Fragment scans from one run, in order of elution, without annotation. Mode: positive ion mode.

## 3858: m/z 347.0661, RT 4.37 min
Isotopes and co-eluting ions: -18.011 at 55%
96.9273 (25), 98.9803 (25), 99.9755 (25), 102.9596 (25), 115.9711 (25), 139.0404 (25), 158.9296 (25), 170.9298 (25), 174.0231 (25), 174.8863 (25), 188.0146 (50), 189.0141 (25), 194.0241 (25), 196.9578 (50), 198.0124 (25), 202.9452 (50), 207.0116 (50), 208.0198 (50), 212.7714 (25), 214.9561 (100), 215.9711 (50), 216.9408 (25), 221.0190 (25), 226.0386 (25), 229.9921 (25), 231.0141 (25), 240.9335 (25), 242.0102 (25), 242.9424 (25), 243.9665 (75), 245.9350 (25), 254.9779 (25), 261.9616 (25), 264.9659 (50), 269.9995 (50), 306.0026 (50)

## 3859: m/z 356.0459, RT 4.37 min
80.0965 (8), 81.9993 (8), 95.0616 (8), 98.9775 (38), 132.1061 (8), 142.9754 (15), 170.0472 (15), 188.0088 (8), 198.9727 (8), 200.9819 (8), 208.0036 (8), 214.9561 (15), 216.9967 (8), 229.9431 (8), 231.0184 (8), 238.0041 (8), 243.2492 (7), 243.9687 (7), 247.9314 (7), 249.0103 (7), 250.9746 (7), 251.1238 (7), 256.9768 (100), 257.1504 (8), 270.0249 (8), 271.0558 (8), 272.9077 (8), 274.9896 (8), 278.0486 (8), 296.9522 (15), 299.1359 (8), 311.0656 (8), 315.1114 (8), 318.0470 (8), 347.0173 (8), 356.0418 (15)

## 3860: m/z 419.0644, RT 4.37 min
71.0891 (40), 73.9359 (13), 98.9775 (13), 137.0556 (13), 149.0341 (13), 156.9039 (13), 161.8431 (13), 186.9735 (13), 190.0182 (13), 250.9479 (13), 256.9724 (27), 260.9663 (53), 262.0572 (27), 270.0087 (40), 274.0256 (13), 286.9559 (13), 288.0163 (40), 301.1470 (13), 315.9852 (27), 319.9823 (13), 325.0452 (13), 328.0291 (13), 329.1271 (13), 330.1196 (13), 337.0396 (13), 340.9727 (13), 343.0208 (13), 346.0127 (13), 357.0715 (27), 359.0553 (82), 375.0696 (40), 378.0777 (13), 383.1417 (13), 399.1338 (13), 401.0988 (100), 419.0641 (66)

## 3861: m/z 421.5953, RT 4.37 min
198.2003 (11), 214.9623 (11), 246.1886 (11), 250.0248 (11), 264.7761 (11), 269.9718 (11), 273.9977 (11), 276.0953 (11), 286.0378 (10), 289.0165 (10), 290.0305 (11), 291.0197 (10), 292.9722 (10), 293.9568 (10), 295.3584 (10), 298.0746 (10), 301.0470 (11), 301.9059 (10), 314.6675 (10), 316.2400 (11), 321.9185 (10), 323.4003 (10), 324.0653 (10), 339.0680 (11), 347.0670 (100), 356.0630 (22), 362.0494 (34), 367.9941 (11), 372.4423 (11), 379.1141 (11), 380.0478 (11), 386.1267 (11), 401.1044 (22), 404.1160 (11), 419.0382 (11), 419.4210 (11)

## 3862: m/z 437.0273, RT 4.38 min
73.9928 (17), 97.0173 (17), 214.9603 (17), 218.1410 (33), 247.0228 (33), 256.9881 (17), 261.0480 (17), 269.9648 (17), 276.1444 (17), 283.0034 (17), 288.0163 (17), 291.9723 (33), 295.2015 (17), 301.9523 (17), 303.6985 (17), 305.9927 (17), 316.9452 (17), 318.0069 (17), 324.1868 (14), 327.8255 (14), 330.8784 (14), 331.0344 (14), 332.8165 (14), 347.0906 (17), 356.0418 (33), 357.2813 (17), 375.0750 (33), 376.1100 (17), 377.0236 (17), 385.2463 (17), 393.0364 (50), 396.0009 (33), 401.0959 (66), 401.9605 (17), 417.0728 (17), 419.0670 (100)

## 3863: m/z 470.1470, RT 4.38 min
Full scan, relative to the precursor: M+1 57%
98.9663 (11), 214.9644 (13), 242.0561 (13), 252.0578 (25), 256.9746 (13), 261.1911 (25), 273.0749 (13), 275.0991 (13), 296.9595 (25), 304.0537 (25), 305.1231 (13), 312.0826 (13), 321.0894 (100), 328.0571 (51), 330.0890 (13), 339.0577 (38), 346.0703 (13), 347.0461 (13), 350.0109 (25), 362.7049 (11), 364.0551 (11), 365.0641 (11), 365.9238 (11), 366.1551 (11), 368.8168 (11), 368.9761 (38), 397.8348 (13), 401.0959 (13), 408.0639 (13), 410.0508 (13), 425.9189 (13), 429.1328 (13), 431.3132 (13), 435.0133 (13), 441.7693 (13), 466.1803 (13)

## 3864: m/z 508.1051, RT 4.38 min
43.0184 (33), 77.9713 (29), 86.0857 (29), 86.9760 (29), 172.0469 (33), 194.0378 (67), 199.8141 (33), 240.1140 (33), 321.0818 (67), 328.0571 (67), 343.0468 (33), 346.0101 (67), 359.0607 (67), 375.3908 (33), 376.0773 (33), 377.0373 (33), 391.4638 (33), 393.0699 (29), 393.8002 (29), 394.2270 (29), 395.0171 (29), 396.8292 (29), 398.8109 (29), 400.7526 (29), 402.0507 (33), 402.3579 (29), 410.0422 (33), 418.0348 (33), 435.1804 (33), 437.1851 (33), 467.0880 (33), 470.0572 (33), 470.1973 (33), 470.5600 (33), 488.1782 (33), 490.1177 (100)

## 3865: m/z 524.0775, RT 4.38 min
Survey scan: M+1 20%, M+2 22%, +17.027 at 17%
172.0488 (2), 271.9798 (5), 305.1992 (2), 339.3010 (2), 345.9840 (2), 359.0527 (2), 375.0778 (2), 376.9991 (2), 393.1033 (5), 402.1521 (5), 403.1278 (2), 404.0878 (5), 405.7308 (2), 406.9376 (2), 409.0752 (2), 409.1917 (2), 409.3254 (2), 409.8373 (2), 410.2101 (2), 411.0531 (2), 411.8142 (2), 412.4933 (2), 420.0890 (2), 422.2867 (2), 438.9676 (2), 450.5142 (2), 456.0646 (2), 459.4593 (2), 463.9345 (2), 469.7982 (2), 490.1239 (2), 494.2332 (2), 506.1232 (13), 508.0981 (2), 522.4662 (2), 524.0801 (100)

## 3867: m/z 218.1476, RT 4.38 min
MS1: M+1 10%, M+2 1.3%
57.0351 (2), 60.0827 (4), 85.0315 (100), 144.1086 (1)

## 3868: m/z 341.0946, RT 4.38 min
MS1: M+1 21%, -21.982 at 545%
57.0351 (2), 60.0816 (1), 85.0315 (100), 144.1035 (1), 214.9582 (3)

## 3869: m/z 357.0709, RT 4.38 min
98.9775 (100), 123.9402 (33), 140.9143 (33), 154.9350 (33), 161.9700 (33), 165.8709 (33), 180.0346 (33), 183.0054 (100), 184.0068 (33), 188.0108 (33), 195.9827 (33), 206.0220 (33), 208.0360 (67), 210.0069 (33), 213.9785 (33), 214.9623 (100), 226.0111 (33), 227.0158 (33), 227.9930 (33), 240.9859 (67), 254.0027 (33), 254.8994 (33), 256.9768 (33), 257.9803 (67), 268.7424 (33), 270.0480 (33), 272.0193 (33), 272.9495 (33), 274.0233 (33), 297.9630 (33), 316.0701 (33), 334.0688 (33), 337.3158 (33), 341.1103 (33), 346.0154 (33), 347.9840 (33)

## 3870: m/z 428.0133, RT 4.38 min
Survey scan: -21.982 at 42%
89.9607 (9), 101.0562 (9), 150.0687 (9), 188.0127 (26), 206.0260 (9), 214.9582 (17), 241.1561 (9), 243.0038 (9), 248.0244 (9), 256.9724 (9), 270.0226 (53), 279.0103 (9), 286.0401 (9), 293.0708 (7), 293.6991 (7), 294.0460 (7), 296.9522 (17), 297.2599 (7), 298.0746 (7), 299.1334 (7), 300.0067 (7), 300.9958 (7), 324.0122 (9), 327.9935 (9), 328.1208 (9), 329.0200 (9), 334.1510 (9), 342.0064 (9), 346.0075 (100), 357.1140 (9), 364.0095 (9), 367.9968 (9), 369.9702 (9), 387.0690 (9), 421.0631 (9), 424.8436 (9)

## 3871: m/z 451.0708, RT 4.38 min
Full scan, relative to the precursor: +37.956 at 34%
74.8779 (14), 170.8086 (7), 172.1963 (7), 189.0103 (7), 224.0042 (7), 224.9665 (7), 252.0623 (14), 261.9753 (14), 268.0379 (7), 270.0180 (21), 274.0279 (7), 286.1851 (14), 287.9114 (7), 293.9472 (7), 302.0134 (7), 304.0023 (7), 305.0200 (7), 314.1915 (7), 320.1080 (14), 322.0042 (7), 329.0506 (7), 331.0293 (14), 345.9866 (7), 346.1042 (7), 347.0592 (7), 349.9898 (7), 356.0471 (14), 358.9914 (14), 360.0067 (7), 372.9062 (7), 375.9329 (7), 387.0524 (7), 389.0290 (7), 391.1052 (14), 405.1733 (7), 451.0752 (100)

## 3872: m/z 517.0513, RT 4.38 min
69.0154 (100), 138.8449 (100), 156.0899 (100), 210.0598 (100), 257.9736 (100), 262.0640 (100), 270.0318 (100), 275.9926 (100), 286.0354 (100), 318.9725 (100), 319.0980 (100), 345.2002 (100), 346.0127 (100), 347.0042 (100), 356.0392 (100), 359.0500 (100), 382.7457 (86), 383.0674 (86), 384.0748 (100), 384.9567 (86), 385.1304 (86), 386.9308 (100), 396.0149 (100), 399.1450 (100), 403.3451 (100), 414.9745 (100), 415.9972 (100), 429.9221 (100), 435.0572 (100), 445.7601 (100), 451.0752 (100), 455.0387 (100), 457.0495 (100), 457.1967 (100), 467.0637 (100), 481.0594 (100)

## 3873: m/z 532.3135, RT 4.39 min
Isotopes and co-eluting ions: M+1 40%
55.0145 (3), 86.0949 (3), 104.0534 (3), 143.0191 (7), 156.1180 (3), 157.1170 (2), 158.0979 (3), 161.0181 (2), 169.8402 (2), 175.1261 (5), 199.1670 (2), 245.1049 (7), 256.1417 (2), 256.9724 (2), 261.1161 (2), 271.1785 (5), 295.7378 (2), 304.9955 (2), 325.7423 (2), 327.0474 (2), 329.2265 (5), 330.0482 (2), 330.2065 (2), 340.8171 (2), 341.9804 (2), 346.1644 (2), 350.3080 (2), 355.2017 (2), 358.1904 (5), 401.1100 (8), 402.2479 (5), 472.0428 (3), 472.1833 (14), 518.4586 (3), 530.6607 (3), 532.3130 (100)

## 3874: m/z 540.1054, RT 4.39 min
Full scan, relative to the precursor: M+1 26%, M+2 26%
57.0893 (5), 61.8847 (5), 113.8890 (5), 115.0272 (5), 125.8468 (5), 129.0453 (5), 132.1093 (5), 148.0697 (5), 150.0704 (5), 175.1150 (5), 211.0958 (5), 213.1365 (5), 260.0227 (5), 281.0681 (5), 283.0626 (5), 285.0498 (5), 285.7502 (5), 293.2368 (9), 299.1407 (5), 309.8225 (5), 310.0179 (5), 345.9918 (5), 381.0621 (5), 391.2498 (5), 396.4009 (5), 401.0931 (5), 410.4436 (5), 412.9444 (5), 419.0497 (9), 422.0615 (5), 454.9518 (14), 480.1136 (9), 496.1941 (9), 522.1065 (9), 532.3130 (23), 540.1038 (100)

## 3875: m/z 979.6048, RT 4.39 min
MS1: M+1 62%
108.8658 (5), 194.0261 (5), 213.0790 (3), 238.1190 (5), 244.1114 (3), 246.8042 (3), 248.1019 (3), 271.3035 (3), 301.6984 (3), 309.8423 (3), 365.3702 (3), 374.9090 (3), 381.2350 (3), 402.4340 (3), 417.4316 (3), 443.1971 (3), 447.5481 (3), 462.1412 (3), 483.1206 (3), 487.5884 (3), 489.0946 (3), 497.2434 (3), 516.5531 (3), 518.1482 (3), 540.0222 (3), 540.2573 (3), 557.9147 (3), 558.1138 (3), 589.7626 (3), 591.2277 (3), 591.3610 (3), 597.4187 (3), 626.9275 (3), 784.7593 (5), 950.1029 (5), 979.6077 (100)

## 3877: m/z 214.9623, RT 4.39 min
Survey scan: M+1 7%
54.9884 (12), 56.9683 (12), 72.0855 (6), 83.0001 (12), 84.0018 (6), 98.9789 (100), 104.0592 (12), 106.0542 (6), 112.0012 (6), 112.9312 (18), 116.0787 (18), 117.9714 (6), 135.8917 (5), 136.0260 (5), 136.9274 (5), 137.0508 (5), 139.0836 (6), 139.9733 (5), 141.9003 (5), 142.9587 (6), 147.8595 (5), 148.1040 (5), 149.9448 (6), 151.8923 (5), 151.9945 (5), 154.1384 (5), 154.9385 (53), 160.9433 (5), 169.0755 (5), 170.0766 (5), 171.0824 (5), 172.1632 (6), 172.9478 (12), 174.0343 (5), 174.9774 (5), 196.9598 (6)

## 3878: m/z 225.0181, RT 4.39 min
45.0164 (2), 59.0663 (2), 70.0702 (5), 78.9885 (5), 80.0525 (2), 83.0001 (100), 85.0004 (2), 96.0880 (5), 98.9789 (7), 101.0124 (47), 101.9525 (7), 104.0534 (2), 105.0349 (5), 111.0069 (36), 119.0209 (7), 120.0858 (2), 121.0874 (2), 122.9767 (2), 124.0278 (25), 129.1092 (2), 139.0106 (2), 142.0377 (2), 143.0293 (2), 152.0742 (2), 153.8645 (2), 154.9385 (2), 157.8366 (2), 158.0415 (2), 161.0325 (2), 162.1759 (2), 162.8477 (2), 163.8842 (2), 165.1478 (2), 166.0013 (2), 166.1607 (2), 171.9696 (2)

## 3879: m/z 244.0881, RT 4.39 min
46.0634 (9), 56.9683 (9), 82.9988 (81), 84.9616 (9), 86.1001 (9), 86.9511 (9), 96.9315 (9), 98.9775 (36), 101.0096 (100), 101.9525 (18), 102.9539 (9), 104.0506 (9), 111.0039 (45), 112.0949 (9), 112.9282 (18), 124.0278 (36), 140.9243 (18), 142.0427 (9), 143.0360 (18), 148.1519 (9), 154.0511 (9), 159.2026 (8), 160.0780 (8), 161.0360 (8), 162.0864 (9), 163.0953 (8), 163.9093 (8), 164.0929 (8), 165.0773 (8), 166.9388 (8), 168.1230 (8), 169.9648 (8), 173.0587 (9), 182.0258 (9), 212.9561 (9), 235.2004 (9)

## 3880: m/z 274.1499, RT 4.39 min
44.0505 (80), 56.9641 (20), 81.0515 (20), 83.0001 (100), 84.9667 (20), 86.0975 (100), 89.1202 (40), 98.9775 (60), 100.0289 (60), 101.0124 (40), 101.9511 (20), 102.9554 (20), 106.9505 (40), 111.0069 (40), 114.0586 (20), 124.0513 (60), 127.0701 (20), 128.0065 (20), 140.0465 (20), 142.0678 (60), 145.9976 (40), 153.0237 (40), 154.9980 (20), 156.0548 (20), 168.0883 (100), 170.0546 (20), 170.9960 (20), 173.0439 (20), 174.0529 (20), 178.8919 (20), 179.0066 (20), 185.9412 (20), 186.1041 (40), 188.0108 (60), 199.9831 (40), 214.1020 (60)

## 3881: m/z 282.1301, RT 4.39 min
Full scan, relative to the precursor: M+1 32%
54.9874 (5), 56.9672 (2), 61.0089 (2), 69.0166 (2), 86.1014 (5), 98.0639 (5), 98.9775 (100), 104.0879 (2), 111.0099 (2), 118.0676 (2), 120.0858 (5), 127.0242 (2), 134.1004 (5), 142.0645 (2), 150.0826 (93), 152.0673 (2), 154.0424 (2), 162.9338 (2), 167.0042 (2), 168.0938 (7), 172.8461 (2), 172.9570 (2), 176.0033 (2), 177.0489 (2), 185.0760 (2), 187.0313 (2), 188.0147 (5), 190.0164 (2), 191.0853 (2), 196.0280 (2), 198.0817 (5), 198.9886 (7), 199.9831 (2), 203.9837 (2), 236.0331 (2), 240.9925 (25)

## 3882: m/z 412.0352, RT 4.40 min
79.0785 (7), 90.0380 (7), 98.9803 (35), 150.0791 (21), 184.9460 (14), 194.0261 (7), 197.0091 (7), 203.0074 (7), 216.9450 (7), 240.0009 (7), 254.0476 (7), 254.9556 (7), 257.1166 (7), 258.0121 (14), 258.9814 (7), 268.0357 (14), 270.0181 (14), 278.3418 (6), 280.2136 (6), 280.8162 (6), 280.9834 (6), 286.0450 (100), 297.7860 (7), 298.9318 (7), 300.0092 (7), 304.0636 (7), 326.9738 (7), 328.0471 (7), 329.0558 (7), 330.0406 (14), 338.0778 (7), 346.1017 (7), 347.0253 (7), 368.0023 (7), 371.1065 (7), 392.1984 (7)

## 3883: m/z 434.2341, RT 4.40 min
132.1061 (33), 133.0398 (33), 180.1573 (67), 191.2155 (33), 194.0183 (33), 228.0419 (33), 243.0586 (33), 256.9905 (33), 268.0012 (33), 270.0573 (33), 285.1045 (33), 286.0426 (67), 301.9402 (33), 303.1429 (100), 303.9975 (33), 311.1152 (33), 312.0827 (33), 314.0721 (33), 319.2764 (29), 321.1172 (33), 323.6861 (29), 323.9870 (29), 325.2049 (29), 325.7475 (29), 330.0789 (33), 333.0474 (100), 338.0881 (67), 339.0242 (33), 342.1391 (33), 345.9789 (33), 348.0890 (33), 393.0115 (33), 400.2606 (33), 403.3001 (33), 407.1277 (33), 417.0758 (33)

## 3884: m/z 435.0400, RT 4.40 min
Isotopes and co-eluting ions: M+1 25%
193.1071 (12), 218.1245 (12), 230.0604 (12), 245.9902 (12), 252.1315 (23), 261.9731 (12), 270.0135 (12), 280.1266 (12), 283.0296 (12), 285.9856 (12), 289.9947 (12), 303.1404 (12), 303.9999 (23), 304.1322 (35), 308.0170 (12), 309.0142 (10), 310.7757 (10), 310.8773 (10), 313.0766 (10), 314.9095 (10), 317.0529 (10), 318.0421 (10), 332.0402 (12), 334.0124 (12), 339.1147 (12), 344.0472 (12), 357.0849 (12), 359.0049 (23), 362.0309 (12), 374.9418 (23), 375.0724 (23), 393.9482 (23), 394.0960 (12), 416.9467 (23), 417.0901 (23), 435.0398 (100)

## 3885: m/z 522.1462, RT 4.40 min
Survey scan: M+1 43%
57.0691 (9), 80.0538 (7), 82.0961 (7), 82.9835 (7), 86.0571 (7), 89.8821 (7), 95.8842 (7), 132.1013 (17), 149.0290 (17), 253.7878 (9), 267.2379 (9), 288.2645 (9), 304.1396 (9), 338.9750 (9), 357.0929 (9), 366.0880 (7), 387.2793 (9), 398.9851 (9), 402.1043 (9), 409.0413 (9), 411.2527 (7), 411.8971 (7), 415.1837 (7), 415.9457 (7), 416.0661 (7), 417.1361 (7), 418.0063 (7), 419.0959 (9), 420.0776 (9), 427.0975 (9), 430.0826 (9), 435.0339 (26), 460.0290 (9), 469.0341 (9), 514.2848 (9), 522.1389 (100)

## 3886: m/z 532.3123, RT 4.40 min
55.0155 (3), 85.0225 (3), 86.0962 (3), 104.0563 (3), 115.0242 (3), 128.9352 (6), 143.0225 (9), 161.0396 (3), 175.1262 (6), 245.1115 (3), 247.0207 (3), 256.9724 (3), 271.1971 (3), 328.0496 (3), 329.2318 (6), 330.0253 (3), 330.1785 (3), 358.1905 (3), 383.0401 (6), 383.1611 (3), 401.1158 (6), 402.2481 (3), 419.0988 (3), 420.5126 (3), 428.0477 (3), 430.0097 (6), 447.0430 (3), 470.1975 (6), 472.1682 (9), 481.5251 (3), 490.1770 (3), 491.0299 (3), 491.1856 (6), 522.1196 (3), 530.6220 (3), 532.3165 (100)

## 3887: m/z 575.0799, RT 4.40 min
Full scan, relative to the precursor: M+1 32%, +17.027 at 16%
64.0234 (15), 87.8709 (29), 125.0881 (15), 152.8864 (15), 175.1262 (15), 214.9645 (29), 271.1763 (15), 341.1675 (15), 346.0128 (15), 411.0590 (12), 412.0939 (12), 413.7846 (12), 414.9775 (12), 417.0729 (29), 428.9292 (15), 433.1044 (15), 446.8914 (15), 454.1160 (15), 468.2552 (15), 470.9200 (58), 472.1651 (15), 474.0328 (15), 474.8716 (29), 488.9425 (15), 496.1693 (29), 513.0235 (15), 514.5557 (15), 515.0276 (15), 515.1329 (15), 530.9361 (15), 531.1045 (15), 532.3068 (73), 533.9065 (29), 534.0234 (15), 553.5946 (15), 575.0773 (100)

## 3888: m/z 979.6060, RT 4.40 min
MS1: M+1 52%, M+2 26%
88.8975 (7), 118.9933 (7), 180.1856 (7), 189.9408 (7), 261.7366 (7), 365.8783 (7), 380.2808 (7), 380.4507 (7), 423.3127 (7), 472.8066 (7), 508.3042 (7), 553.1020 (7), 575.0908 (15), 581.2918 (7), 633.1574 (7), 633.9285 (6), 634.1232 (6), 636.0959 (6), 638.4871 (7), 638.8174 (6), 641.6373 (6), 645.1450 (6), 649.7509 (6), 694.2235 (7), 783.3232 (7), 865.3992 (7), 867.8361 (7), 914.5483 (7), 914.6885 (7), 917.6024 (7), 927.6596 (7), 949.7221 (7), 958.0907 (7), 959.4745 (7), 970.7386 (7), 979.5993 (100)

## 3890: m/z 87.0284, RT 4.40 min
40.0277 (43), 41.0388 (43), 41.9786 (43), 43.0203 (50), 44.0505 (50), 44.9806 (43), 45.9376 (43), 46.0377 (43), 49.9280 (43), 53.9471 (43), 56.0513 (50), 57.0564 (100), 57.9088 (43), 58.0693 (43), 60.9299 (43), 67.9814 (43), 70.9991 (50), 74.0823 (43), 80.0626 (43), 83.0936 (43), 84.9110 (43)

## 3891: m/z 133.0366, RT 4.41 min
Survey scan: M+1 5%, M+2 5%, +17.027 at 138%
40.0277 (11), 40.9173 (3), 41.0388 (44), 42.0433 (44), 43.0562 (14), 44.0514 (98), 44.9806 (67), 46.0396 (6), 46.9952 (14), 49.0127 (6), 53.0395 (9), 56.0524 (3), 57.0585 (11), 58.0629 (9), 58.9983 (14), 61.0122 (76), 62.9261 (3), 69.0749 (14), 70.0749 (100), 70.9979 (16), 72.0020 (36), 73.0132 (3), 74.9898 (6), 77.0076 (6), 85.0121 (6), 86.0975 (11), 87.1032 (61), 91.0195 (3), 95.0466 (2), 96.9232 (2), 100.0374 (2), 101.9440 (2), 104.1323 (2), 105.0032 (6), 106.0701 (3), 127.0495 (3)

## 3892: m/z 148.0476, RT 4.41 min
43.0406 (2), 45.0353 (8), 45.9872 (2), 46.9962 (15), 49.0127 (2), 53.0262 (2), 56.0481 (6), 57.9933 (2), 58.9972 (2), 60.0838 (2), 61.0122 (4), 62.9818 (2), 63.9357 (2), 64.0492 (2), 66.9735 (2), 68.9687 (2), 70.0760 (4), 70.9979 (2), 74.0061 (100), 85.0886 (2), 86.0949 (2), 87.0259 (2), 88.0264 (6), 89.0420 (2), 92.0508 (2), 98.8517 (2), 102.0008 (8), 103.0452 (2), 106.9694 (2), 109.0727 (2), 112.8939 (2), 114.0601 (2), 120.0227 (2), 130.1124 (2), 133.0236 (2), 148.0476 (4)

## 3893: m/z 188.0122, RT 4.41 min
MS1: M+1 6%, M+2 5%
54.9843 (6), 56.9651 (40), 58.0661 (6), 61.0155 (11), 65.9733 (6), 67.9848 (6), 69.0528 (6), 71.9531 (48), 72.0831 (23), 72.9604 (6), 74.0109 (6), 79.9771 (11), 81.9994 (29), 84.0817 (11), 86.9616 (11), 87.9078 (11), 91.0571 (23), 93.9972 (11), 98.9552 (6), 100.0824 (11), 100.9701 (6), 102.9326 (11), 103.9288 (23), 107.0901 (6), 114.1036 (6), 115.0634 (11), 117.0726 (23), 118.0661 (100), 119.1006 (6), 140.0532 (6), 142.0678 (23), 143.0763 (87), 144.0800 (17), 146.0672 (23), 146.9262 (11), 170.0711 (11)

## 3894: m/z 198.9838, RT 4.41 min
54.9853 (4), 56.9651 (15), 57.9334 (11), 71.9531 (8), 72.9580 (4), 74.9363 (4), 75.9494 (4), 81.9955 (4), 82.9988 (4), 85.9450 (8), 86.1171 (4), 97.0519 (4), 98.9789 (100), 99.9812 (15), 108.0638 (4), 111.0143 (4), 112.9297 (4), 113.9850 (4), 116.9540 (4), 126.9687 (72), 130.1124 (3), 130.9553 (3), 132.9653 (3), 134.9644 (3), 135.9179 (3), 136.8616 (3), 137.9885 (3), 138.1008 (3), 138.9609 (8), 140.9577 (3), 141.8233 (4), 142.0695 (4), 144.1609 (3), 144.9585 (11), 155.8758 (8), 166.0629 (3)

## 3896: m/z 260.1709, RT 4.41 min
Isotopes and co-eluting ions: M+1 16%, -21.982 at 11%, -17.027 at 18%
54.9895 (2), 71.9555 (1), 84.0508 (1), 86.0975 (9), 98.9775 (100), 101.0732 (2), 116.9874 (1), 130.0531 (4), 140.0033 (1), 147.0830 (2), 158.9987 (2), 256.9679 (1)

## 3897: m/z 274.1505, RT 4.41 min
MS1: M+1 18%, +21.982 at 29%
44.0495 (76), 56.0534 (7), 56.9651 (15), 61.0111 (15), 81.0477 (22), 83.0040 (30), 86.0988 (22), 90.0580 (22), 97.0727 (7), 98.9761 (100), 100.0163 (7), 100.9842 (7), 101.9738 (7), 102.9554 (15), 111.0084 (22), 114.0586 (37), 115.0920 (22), 123.9136 (7), 124.0529 (100), 125.0850 (7), 127.0004 (15), 127.9970 (7), 130.0547 (7), 142.0678 (37), 143.0578 (7), 143.9956 (7), 146.0044 (7), 147.0796 (15), 148.0151 (7), 153.0793 (7), 155.0260 (7), 156.0004 (7), 168.0956 (37), 183.9878 (15), 188.0089 (22), 214.1040 (30)

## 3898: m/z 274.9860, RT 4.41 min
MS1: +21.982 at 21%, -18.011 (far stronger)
60.9573 (19), 64.9771 (9), 74.0049 (9), 81.0502 (9), 83.0001 (19), 84.0031 (9), 86.0988 (28), 90.0540 (9), 97.0644 (9), 98.0026 (9), 98.9789 (100), 102.9725 (28), 112.0056 (19), 114.0571 (9), 115.0619 (9), 124.0513 (28), 125.0567 (9), 136.0556 (9), 140.0415 (9), 142.0628 (19), 143.0646 (9), 146.0010 (9), 154.9315 (19), 157.0219 (9), 159.1033 (9), 168.0829 (9), 169.0919 (9), 171.0549 (9), 172.0157 (9), 176.0201 (9), 176.1319 (9), 188.0108 (19), 196.9440 (9), 214.9665 (28), 215.1067 (28), 256.9837 (19)

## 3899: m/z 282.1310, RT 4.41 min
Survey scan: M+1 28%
43.0194 (3), 54.9864 (2), 56.0502 (2), 56.9609 (2), 67.0012 (2), 86.0975 (3), 87.0442 (2), 94.0027 (2), 98.9775 (46), 99.9798 (2), 101.0633 (2), 109.0580 (2), 110.0613 (2), 112.0756 (2), 115.0468 (2), 124.8572 (2), 133.0511 (2), 134.0955 (2), 137.1051 (2), 141.0495 (2), 150.0843 (100), 152.0794 (3), 156.9673 (2), 164.0011 (2), 169.9465 (2), 174.8641 (2), 176.0089 (3), 178.0208 (2), 180.9655 (2), 187.0274 (3), 188.0128 (3), 196.0260 (2), 198.0876 (3), 204.0399 (5), 241.0034 (12), 270.0666 (3)

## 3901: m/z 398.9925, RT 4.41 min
98.9733 (10), 136.0687 (7), 141.1029 (7), 154.9385 (7), 172.9551 (3), 180.9882 (3), 187.9742 (3), 190.0086 (3), 211.1408 (3), 213.1325 (3), 214.9603 (3), 227.0752 (7), 232.9642 (3), 240.9969 (3), 250.1093 (3), 254.0633 (3), 256.9747 (100), 265.0003 (3), 267.9966 (3), 270.0481 (3), 274.9780 (10), 284.0021 (3), 286.0450 (19), 298.0286 (3), 299.0339 (3), 300.1772 (3), 304.0367 (3), 310.8971 (3), 328.0445 (3), 335.7407 (3), 338.9802 (7), 339.1354 (3), 341.0975 (7), 355.0085 (3), 358.0682 (10), 359.1274 (3)

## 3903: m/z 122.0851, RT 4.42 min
41.0405 (27), 42.0095 (6), 44.0141 (7), 45.9500 (7), 52.9371 (6), 56.0502 (50), 57.0351 (100), 58.0371 (6), 61.9997 (6), 69.0340 (7), 70.9078 (6), 74.0640 (7), 75.9212 (6), 77.0483 (6), 79.0546 (6), 81.0501 (6), 86.0648 (6), 90.8974 (6), 91.1267 (6), 93.9590 (6), 94.0680 (6), 97.9928 (6), 100.9897 (6), 103.0836 (6), 112.0457 (6), 115.0783 (6), 117.8736 (6), 118.8415 (6)

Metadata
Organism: Homo sapiens
Acquired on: ABI Sciex 6600 TripleTOF
Run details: material: breast cancer cells; genotype: wild type; strain: MCF-7; treatment: Wild-type; sample source: MCF-7 cell; chromatography: Reversed phase; ACQUITY UPLC BEH Amide (100 x 2.1mm,1.7um)
Dataset: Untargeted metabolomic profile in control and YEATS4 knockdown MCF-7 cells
